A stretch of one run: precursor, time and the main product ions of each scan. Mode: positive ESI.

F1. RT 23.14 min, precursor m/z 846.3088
m/e | RelativeIntensity
:--- | :---
84.8816 | 40
96.8788 | 8
127.0063 | 22
144.9118 | 100
155.8965 | 6
163.0004 | 7
228.8179 | 7
357.8617 | 5
448.6590 | 5

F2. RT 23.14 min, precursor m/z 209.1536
m/e | RelativeIntensity
:--- | :---
91.0161 | 15
93.0618 | 20
105.0281 | 36
109.0832 | 100
111.0001 | 25
119.0761 | 28
121.0089 | 71
122.9669 | 28
125.0542 | 28
131.1391 | 15
132.9577 | 85
135.0001 | 26
137.0852 | 16
144.9572 | 14
147.0650 | 17
148.0026 | 15
148.9701 | 58
151.0007 | 37
163.0583 | 22
165.0572 | 18
173.1264 | 20
191.1002 | 34

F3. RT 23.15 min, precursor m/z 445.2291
m/e | RelativeIntensity
:--- | :---
69.9774 | 53
105.0687 | 14
111.0835 | 14
157.0534 | 22
171.0475 | 37
173.1290 | 36
185.0748 | 26
187.1187 | 25
199.1560 | 34
201.1430 | 25
213.1325 | 63
224.8887 | 15
230.9675 | 23
245.1017 | 100
247.1868 | 28
296.0396 | 29
324.7857 | 19
341.0146 | 16
344.1991 | 38
358.9508 | 29
399.2771 | 15
427.1827 | 25

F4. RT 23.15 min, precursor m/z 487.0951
m/e | RelativeIntensity
:--- | :---
99.9026 | 10
139.9772 | 100
157.1160 | 10
168.9919 | 10
174.2201 | 9
177.9696 | 12
196.9692 | 23
204.9114 | 13
215.0148 | 36
243.0457 | 75
252.9054 | 12
272.0033 | 13
297.9802 | 13
301.2011 | 26
306.6916 | 18
310.7955 | 12
313.0681 | 11
324.1597 | 11
347.0160 | 18
384.2046 | 13
396.1329 | 28
420.1898 | 13

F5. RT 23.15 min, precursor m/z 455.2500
m/e | RelativeIntensity
:--- | :---
69.8879 | 47
86.1190 | 36
98.0286 | 11
115.8760 | 10
146.9977 | 7
181.0784 | 14
183.0841 | 60
199.0433 | 14
209.0068 | 15
211.0178 | 20
213.2645 | 14
225.2404 | 6
227.2199 | 12
229.1412 | 20
239.0370 | 11
245.0353 | 32
266.1494 | 6
281.9514 | 8
306.7857 | 8
341.3066 | 7
342.0728 | 100
346.9985 | 15

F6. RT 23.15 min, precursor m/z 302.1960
m/e | RelativeIntensity
:--- | :---
95.0977 | 6
102.0618 | 13
122.9767 | 15
125.0355 | 6
137.0785 | 7
138.9652 | 5
140.9446 | 9
144.9850 | 25
159.0183 | 5
161.0086 | 9
161.8842 | 19
167.1080 | 7
184.2319 | 5
186.9511 | 5
196.9937 | 6
198.0605 | 8
202.0547 | 100
209.0294 | 11
223.9542 | 8
225.0135 | 7
246.0243 | 6
284.1284 | 8

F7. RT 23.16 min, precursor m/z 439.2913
m/e | RelativeIntensity
:--- | :---
69.9287 | 45
86.0938 | 28
89.0891 | 13
116.0341 | 10
126.9209 | 7
155.0474 | 7
167.0365 | 11
183.0917 | 63
211.0442 | 53
212.9965 | 24
227.1198 | 8
229.1071 | 85
230.8505 | 10
288.0235 | 6
297.8868 | 6
299.7595 | 10
324.2273 | 14
326.1781 | 100
327.2472 | 8
343.9167 | 7
358.4448 | 6
407.2693 | 8

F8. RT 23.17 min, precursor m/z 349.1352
m/e | RelativeIntensity
:--- | :---
59.9668 | 8
69.9310 | 11
116.0314 | 14
130.0895 | 5
158.0952 | 11
174.9835 | 100
235.0572 | 5
235.8917 | 13
245.0998 | 9

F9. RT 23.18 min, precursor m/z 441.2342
m/e | RelativeIntensity
:--- | :---
70.0203 | 58
72.0244 | 10
97.9962 | 8
116.1078 | 30
169.0625 | 53
173.8329 | 12
183.1793 | 23
194.9659 | 8
197.0498 | 41
211.1247 | 10
213.1177 | 52
231.0599 | 20
245.0683 | 86
255.0852 | 8
279.7530 | 10
289.1360 | 11
298.9735 | 9
328.2145 | 23
342.0624 | 100
344.1939 | 9
351.0240 | 11
397.3072 | 9

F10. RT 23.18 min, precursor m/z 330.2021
m/e | RelativeIntensity
:--- | :---
70.0415 | 11
74.0161 | 8
86.0234 | 12
90.9731 | 26
100.0809 | 6
101.0015 | 12
115.9784 | 33
142.0677 | 10
143.0591 | 8
148.9781 | 19
168.9882 | 4
187.1202 | 100
223.0186 | 14
224.9545 | 23
270.0656 | 6

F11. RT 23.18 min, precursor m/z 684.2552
m/e | RelativeIntensity
:--- | :---
84.9788 | 37
90.9838 | 24
102.9384 | 6
126.9015 | 74
144.9107 | 100
149.1436 | 8
155.9714 | 8
163.0530 | 47
180.0311 | 6
213.0421 | 9
221.0220 | 5
303.9852 | 18
307.9477 | 12
325.0301 | 6
338.8414 | 6
361.0811 | 11
370.3207 | 10
371.9367 | 5
382.3073 | 16
409.3136 | 6
443.8366 | 8
561.3160 | 10

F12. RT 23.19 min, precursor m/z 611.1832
m/e | RelativeIntensity
:--- | :---
149.0643 | 18
150.0135 | 13
163.0772 | 13
221.0331 | 46
222.1194 | 22
225.0815 | 12
239.0091 | 17
239.8931 | 26
242.9697 | 18
280.8347 | 11
285.0030 | 75
285.9669 | 60
299.0040 | 17
300.1120 | 26
306.7686 | 15
344.9483 | 13
345.7848 | 11
352.6760 | 13
354.9980 | 100
356.0331 | 78
370.8014 | 17
388.8870 | 23

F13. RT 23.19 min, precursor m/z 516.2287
m/e | RelativeIntensity
:--- | :---
69.9002 | 12
100.0155 | 100
116.0262 | 6
131.0354 | 7
174.1045 | 62
174.8032 | 11
175.9608 | 6
188.9035 | 6
213.2254 | 12
218.9493 | 8
228.9534 | 11
242.2203 | 10
272.1296 | 6
287.1900 | 14
301.1614 | 6
317.1477 | 8
329.0845 | 9
339.9002 | 6
361.8779 | 6
381.2203 | 6
391.1405 | 10
405.0809 | 10

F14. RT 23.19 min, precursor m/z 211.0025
m/e | RelativeIntensity
:--- | :---
68.9662 | 44
80.9180 | 55
85.0327 | 52
93.1022 | 31
95.0169 | 100
97.0483 | 42
105.0017 | 59
107.0463 | 86
109.1399 | 77
119.0338 | 65
121.0693 | 58
123.0854 | 70
133.0429 | 96
135.0856 | 95
136.8251 | 65
147.0628 | 37
148.9819 | 52
151.0279 | 80
165.0233 | 39
175.1970 | 54
178.9537 | 93
193.0110 | 38

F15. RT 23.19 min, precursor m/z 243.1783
m/e | RelativeIntensity
:--- | :---
85.0602 | 22
95.0664 | 26
106.8634 | 32
109.0094 | 33
122.0481 | 20
123.0758 | 64
124.0614 | 25
142.0842 | 72
143.0510 | 100
149.0070 | 27
149.9977 | 62
151.0092 | 24
152.0754 | 25
161.9778 | 24
166.1481 | 49
179.0419 | 37
185.1264 | 30
186.2309 | 21
187.1229 | 57
190.0628 | 85
200.9614 | 47
208.1002 | 82

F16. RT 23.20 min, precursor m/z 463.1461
m/e | RelativeIntensity
:--- | :---
72.9358 | 10
90.9045 | 28
92.0970 | 9
148.9692 | 38
149.9591 | 17
160.0329 | 10
166.8904 | 10
168.0008 | 7
216.2206 | 12
222.9715 | 13
225.9058 | 7
247.0309 | 15
267.2248 | 11
281.2218 | 8
299.0057 | 7
325.1173 | 7
325.9348 | 11
342.0143 | 67
344.0152 | 28
359.0753 | 67
359.9387 | 100
360.8355 | 17

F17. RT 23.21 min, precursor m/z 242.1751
m/e | RelativeIntensity
:--- | :---
94.9629 | 7
105.0406 | 6
119.0155 | 7
121.0346 | 13
123.0600 | 26
128.0011 | 12
133.0689 | 6
137.1108 | 7
142.1043 | 100
145.0992 | 6
146.9791 | 14
149.0084 | 36
151.0280 | 24
160.9901 | 23
165.0116 | 25
171.0870 | 7
179.1697 | 7
184.0928 | 23
186.1364 | 51
189.1048 | 57
196.0456 | 8
207.0858 | 52

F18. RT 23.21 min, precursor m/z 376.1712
m/e | RelativeIntensity
:--- | :---
84.0480 | 8
86.0671 | 28
88.0591 | 5
101.9145 | 6
128.9382 | 4
134.0663 | 6
140.9989 | 5
147.9783 | 11
156.0792 | 8
180.9847 | 7
182.9762 | 8
197.0173 | 11
199.0328 | 4
201.0623 | 100
215.0536 | 12
217.0664 | 10

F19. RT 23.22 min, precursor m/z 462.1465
m/e | RelativeIntensity
:--- | :---
72.9474 | 9
84.9944 | 5
90.9073 | 14
104.9449 | 5
126.9613 | 4
145.0479 | 9
148.9538 | 22
158.9094 | 13
167.0195 | 13
222.9759 | 5
224.9764 | 12
324.8987 | 6
340.9703 | 42
358.8872 | 100

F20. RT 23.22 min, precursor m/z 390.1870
m/e | RelativeIntensity
:--- | :---
83.9495 | 73
85.9198 | 90
100.0258 | 25
102.0519 | 38
126.9869 | 10
129.1311 | 25
129.9429 | 10
132.0441 | 95
165.9010 | 11
167.0092 | 25
187.0541 | 11
195.0410 | 100
195.9843 | 11
197.1399 | 45
213.0008 | 49
215.0659 | 12
225.0619 | 15
231.0934 | 97
241.0120 | 60
243.0176 | 79
285.0425 | 32
355.0244 | 42

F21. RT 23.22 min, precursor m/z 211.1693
m/e | RelativeIntensity
:--- | :---
56.8950 | 18
68.9505 | 18
81.0062 | 19
92.9690 | 28
95.0230 | 60
97.0081 | 30
104.9947 | 34
107.1198 | 52
108.9708 | 65
111.0966 | 30
118.9685 | 53
121.0248 | 53
123.0038 | 80
133.0248 | 42
135.0769 | 84
146.9072 | 38
148.9808 | 22
150.9439 | 56
155.1096 | 19
165.0195 | 67
175.0365 | 35
179.0099 | 100

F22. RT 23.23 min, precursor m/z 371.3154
m/e | RelativeIntensity
:--- | :---
71.0163 | 29
100.9214 | 62
110.9817 | 77
112.9813 | 9
127.0731 | 9
128.9267 | 100
146.9982 | 60
151.9758 | 14
169.1245 | 11
171.1410 | 20
210.9013 | 12
223.8918 | 11
225.0291 | 14
250.8200 | 14
266.7863 | 13
268.1611 | 20
282.7641 | 10
284.9125 | 10
292.9281 | 9
295.0861 | 11
299.2122 | 10
311.0894 | 11

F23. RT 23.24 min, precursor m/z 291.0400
m/e | RelativeIntensity
:--- | :---
82.9594 | 21
95.0940 | 17
97.1131 | 21
101.0240 | 18
104.9811 | 26
123.0437 | 100
137.0338 | 18
139.0156 | 23
155.1635 | 21
161.1664 | 19
167.0903 | 18
170.9279 | 19
181.2059 | 21
185.1908 | 20
187.1438 | 20
200.8195 | 34
213.1399 | 21
214.1049 | 31
226.9092 | 22
258.9690 | 33
273.9745 | 20
289.0426 | 31

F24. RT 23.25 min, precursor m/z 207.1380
m/e | RelativeIntensity
:--- | :---
78.9866 | 26
80.9775 | 19
82.9447 | 22
92.9428 | 36
95.0952 | 58
105.0163 | 96
107.0763 | 33
109.0333 | 30
110.9654 | 23
119.0720 | 44
121.0619 | 55
123.0104 | 70
133.0242 | 62
137.0355 | 27
145.0077 | 31
147.1035 | 61
149.0753 | 100
151.0185 | 51
160.9453 | 57
165.1038 | 36
189.0797 | 92
193.0653 | 22

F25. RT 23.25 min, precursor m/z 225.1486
m/e | RelativeIntensity
:--- | :---
69.0380 | 20
82.9816 | 17
95.0639 | 37
105.0306 | 36
106.9822 | 35
108.9669 | 38
119.1119 | 25
121.0687 | 19
123.0820 | 80
133.0787 | 31
136.9961 | 30
141.0775 | 16
147.1028 | 42
149.0263 | 100
150.9281 | 48
160.9802 | 39
165.0764 | 50
179.0212 | 28
189.1314 | 77
192.9813 | 21
197.1339 | 15
207.0192 | 30

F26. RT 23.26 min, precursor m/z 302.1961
m/e | RelativeIntensity
:--- | :---
85.0420 | 6
123.0788 | 5
144.9644 | 16
162.0220 | 23
202.0216 | 100

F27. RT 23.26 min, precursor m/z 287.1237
m/e | RelativeIntensity
:--- | :---
68.9526 | 5
69.9306 | 62
98.8709 | 4
111.0599 | 10
111.9348 | 100
123.1097 | 5
125.1164 | 4
139.9762 | 19
241.0822 | 4

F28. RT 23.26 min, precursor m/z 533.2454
m/e | RelativeIntensity
:--- | :---
95.0075 | 25
113.0430 | 4
143.0999 | 8
144.0569 | 8
155.1282 | 6
186.1171 | 8
204.0069 | 16
227.0282 | 4
281.9569 | 6
286.1324 | 13
300.1252 | 6
313.8024 | 4
314.9092 | 6
329.9058 | 7
430.1453 | 15
489.2394 | 100

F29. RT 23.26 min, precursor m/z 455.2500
m/e | RelativeIntensity
:--- | :---
85.9942 | 25
97.8688 | 9
116.1182 | 20
165.1186 | 14
165.9859 | 9
181.0444 | 11
183.1879 | 62
199.1345 | 20
211.0907 | 73
213.0908 | 13
227.1958 | 10
229.0896 | 18
245.0560 | 64
255.0436 | 12
293.0078 | 15
330.1471 | 10
340.2567 | 9
342.0804 | 100
349.1161 | 16
369.9134 | 9
382.6929 | 12
422.9214 | 9

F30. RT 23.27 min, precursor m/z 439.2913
m/e | RelativeIntensity
:--- | :---
69.9358 | 60
79.8970 | 6
85.9465 | 7
151.9200 | 8
181.0375 | 9
183.0771 | 93
192.9602 | 7
211.1106 | 65
213.0858 | 42
223.0579 | 8
227.1185 | 7
229.1561 | 70
253.1673 | 9
258.1140 | 7
262.9712 | 9
277.0627 | 14
308.0809 | 16
326.1179 | 100
333.1344 | 10
336.9270 | 6
342.2962 | 10
349.0485 | 12

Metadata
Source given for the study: grassland soil
Mass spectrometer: Orbitrap Fusion
Study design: Water extract of grassland soil from a prairie biological station was analysed by LC-MS as a tutorial dataset.
Preparation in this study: Soil extracted with water; analysed by LC-MS on an Orbitrap Fusion.
Sample: method: Orbitrap Fusion; material: soil; extract: water; setting: prairie grassland
Dataset: Konza Prairie soil LCMS analysis
